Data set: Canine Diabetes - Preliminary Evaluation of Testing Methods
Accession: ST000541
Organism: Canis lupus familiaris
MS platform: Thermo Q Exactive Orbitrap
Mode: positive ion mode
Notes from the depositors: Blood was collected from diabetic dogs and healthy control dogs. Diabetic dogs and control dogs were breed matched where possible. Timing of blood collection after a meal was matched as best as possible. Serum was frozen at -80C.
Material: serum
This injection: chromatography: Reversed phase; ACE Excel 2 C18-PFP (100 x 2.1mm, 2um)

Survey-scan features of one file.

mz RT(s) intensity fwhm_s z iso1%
267.1080 73 2.3e5 2 - -
97.9913 73 2.2e5 12 - -
144.9919 73 2.1e5 15 - -
242.9971 73 2.8e5 4 - -
134.0810 73 5.8e5 2 - -
179.0126 73 2.2e5 5 - -
172.9564 73 1.9e5 24 - -
124.0392 74 9.4e5 2 1 6
102.0913 74 3.2e5 4 - -
192.1048 74 3.1e5 2 - -
156.0628 74 1.7e5 2 - -
174.0338 74 1.7e5 5 - -
170.9764 74 1.9e5 2 - -
144.1017 74 1.2e6 2 1 7
88.0392 74 9.3e5 2 - -
157.0969 74 8.5e5 2 1 7
265.1110 74 3.5e5 3 1 12
202.0503 74 3.2e5 2 - -
159.0761 75 4.6e5 2 - -
167.0370 75 2.9e5 3 - -
117.0170 75 5.1e5 2 - -
231.1696 75 1.9e5 2 - -
212.1387 75 1.8e5 2 - -
105.5089 75 3.0e5 2 - -
132.0310 76 8.1e5 3 - -
123.0258 76 4.6e5 3 - -
399.1478 76 2.8e5 2 1 18
273.0387 76 1.9e5 2 - -
171.1124 76 1.9e5 3 - -
143.5390 76 9.7e5 3 - -
234.1441 76 6.6e5 2 1 11
142.5199 76 2.5e5 2 - -
116.5282 76 2.3e5 3 - -
129.0656 76 1.9e5 3 - -
208.0600 76 1.7e5 2 - -
134.5337 76 8.9e5 3 - -
148.0424 76 1.2e6 4 - -
82.5371 76 1.8e5 9 - -
259.0917 77 4.0e5 2 1 10
115.0501 77 1.2e6 2 - -
148.1329 77 2.8e5 3 - -
84.0443 77 2.5e5 10 - -
145.0350 77 1.9e5 16 - -
148.0183 77 1.8e5 62 1 12
102.0549 77 1.4e6 3 1 5
176.1278 77 4.0e5 2 1 8
194.0478 78 2.6e5 3 - -
245.1489 78 1.8e5 2 - -
202.0503 78 2.9e5 3 - -
148.0601 78 3.4e5 3 - -
138.0523 78 2.8e5 3 - -
111.0552 78 2.5e5 3 - -
139.0300 78 2.2e5 3 - -
120.0605 78 2.1e5 3 - -
162.9970 79 1.9e5 36 - -
140.0454 79 1.8e5 2 - -
102.0338 79 1.0e6 17 - -
91.0274 79 6.5e5 74 - -
150.0141 79 4.2e5 8 - -
100.0289 79 2.1e5 51 - -
167.0125 80 6.3e5 52 - -
120.0235 80 4.3e5 57 - -
172.5416 80 5.2e5 3 - -
247.0918 80 1.1e6 3 1 10
146.0447 81 2.2e5 3 - -
113.0345 81 7.8e5 3 1 6
129.0657 81 2.9e5 3 - -
269.0737 81 9.3e5 2 1 12
81.5205 82 7.5e5 10 - -
170.0245 82 3.4e5 4 - -
132.1126 82 2.2e5 3 - -
168.0488 82 1.7e5 4 - -
70.0125 83 1.1e6 57 - -
234.0100 83 5.9e5 3 1 12
139.9631 83 4.2e5 286 - -
177.0860 83 2.5e5 3 - -
186.9805 83 2.4e5 75 - -
102.0549 83 1.3e6 3 1 5
188.0345 83 5.0e5 3 - -
205.0636 83 2.1e5 5 - -
283.0321 83 2.0e5 2 - -
194.0223 83 1.8e5 3 - -
74.0232 83 3.5e5 3 - -
229.1176 83 2.3e5 3 - -
123.0476 84 2.6e5 4 - -
183.0419 84 3.3e5 3 2 19
269.1236 84 2.3e5 3 - -
161.9689 84 1.8e5 75 - -
212.1023 84 1.3e6 2 1 10
162.5280 84 3.1e5 3 2 18
170.5144 84 2.9e5 3 - -
155.0445 84 2.9e5 2 - -
329.0284 84 2.0e5 3 - -
209.0553 84 5.9e5 3 1 12
160.0253 84 2.0e5 3 - -
179.0450 84 1.7e5 3 - -
174.0383 85 6.5e5 3 1 7
136.0616 85 3.5e5 3 - -
128.0705 85 5.1e5 3 1 8
208.0939 85 3.7e5 2 - -
176.0551 85 2.3e5 3 - -
131.0450 85 3.8e5 3 - -
156.0628 86 9.7e5 3 1 7
150.0771 87 1.8e5 2 - -
124.0968 87 1.8e5 3 - -
107.0702 87 1.7e5 3 - -
129.0519 87 8.1e5 2 1 5
144.1017 89 1.7e5 3 - -
137.0266 89 5.5e5 3 1 5
159.0762 89 3.3e5 3 - -
131.0338 90 2.9e5 3 - -
143.0579 91 3.0e5 3 - -
112.0869 91 2.5e5 3 - -
320.1078 91 2.5e5 4 - -
171.0397 91 2.1e5 4 - -
429.6241 91 3.1e5 2 2 48
97.0284 91 2.9e5 48 - -
186.0469 91 2.4e5 3 - -
569.1805 91 7.0e5 3 1 23
293.0761 91 5.4e5 3 2 27
358.0549 91 4.8e5 4 1 12
181.0526 91 2.6e5 2 - -
108.5363 91 2.1e5 5 - -
413.1626 91 2.0e5 4 - -
111.0391 92 2.8e5 6 - -
348.0688 92 2.0e5 4 - -
302.0972 92 1.9e5 3 - -
81.0445 92 1.8e5 4 - -
83.0603 92 1.4e6 5 - -
162.0070 92 2.7e5 63 - -
517.1882 92 7.6e5 3 1 21
414.1619 92 2.3e5 3 1 19
124.0630 93 5.6e5 3 1 6
100.0327 93 3.8e5 57 - -
149.0813 93 3.5e5 4 - -
217.1290 93 2.1e5 3 - -
169.0604 93 4.9e5 4 1 9
163.0474 93 1.8e5 3 - -
117.0545 93 5.1e5 7 1 6
130.0862 94 2.2e5 4 - -
116.5282 94 1.8e5 3 - -
86.0964 95 1.9e5 3 - -
116.1069 96 1.7e5 7 - -
114.5126 96 2.1e5 4 - -
123.5178 97 5.1e5 4 - -
135.0257 97 3.4e5 4 - -
131.0337 97 1.3e6 4 1 5
126.0204 97 2.9e5 4 - -
111.0916 97 2.9e5 3 1 9
269.1237 97 4.3e5 4 1 13
168.0146 98 1.7e5 3 - -
187.0709 99 2.0e5 3 - -
118.0498 99 2.3e5 4 - -
155.0812 100 4.7e5 3 1 8
260.0870 100 2.2e5 3 1 13
86.0600 101 2.2e5 8 - -
195.1157 101 2.4e5 5 1 9
172.0398 101 6.0e5 4 1 5
103.0501 101 2.6e5 48 - -
130.0336 102 3.5e5 3 - -
184.0576 102 2.8e5 4 - -
120.0654 103 3.6e5 4 - -
153.5463 104 6.6e5 3 - -
226.1279 104 6.9e5 3 1 8
145.0492 104 3.3e5 5 - -
144.5411 104 2.7e5 3 - -
231.0833 105 1.1e6 3 1 8
102.0913 105 3.2e5 4 1 6
258.1077 105 2.0e5 3 - -
208.0633 105 8.3e5 3 1 7
109.0284 106 4.7e5 4 - -
111.5311 106 4.5e5 4 - -
232.0122 106 3.4e5 3 - -
270.9993 106 3.3e5 3 1 11
230.0451 106 2.6e5 3 - -
259.0917 106 8.3e5 2 1 13
143.5390 106 6.0e5 3 - -
84.0443 106 5.0e5 4 1 4
229.9740 106 4.9e5 3 1 7
120.5363 106 3.9e5 3 - -
190.0818 106 3.6e5 4 1 8
178.5414 106 2.7e5 2 2 15
132.0308 106 2.6e5 3 - -
214.0017 106 2.9e5 3 - -
114.0206 106 2.4e5 3 - -
100.0231 106 4.4e5 4 - -
146.0416 106 2.7e5 4 - -
125.5285 106 2.6e5 4 - -
164.0735 106 2.5e5 3 - -
135.0355 106 2.1e5 3 - -
185.0301 106 2.1e5 3 - -
123.0258 107 4.6e5 4 - -
180.0685 107 2.8e5 3 - -
145.1332 107 2.9e5 3 - -
204.0973 107 3.8e5 3 1 7
129.0546 109 2.8e5 41 - -
195.9583 109 2.7e5 29 - -
172.9425 110 2.3e5 26 - -
150.0540 111 3.1e5 3 1 10
154.0472 111 1.1e6 4 1 6
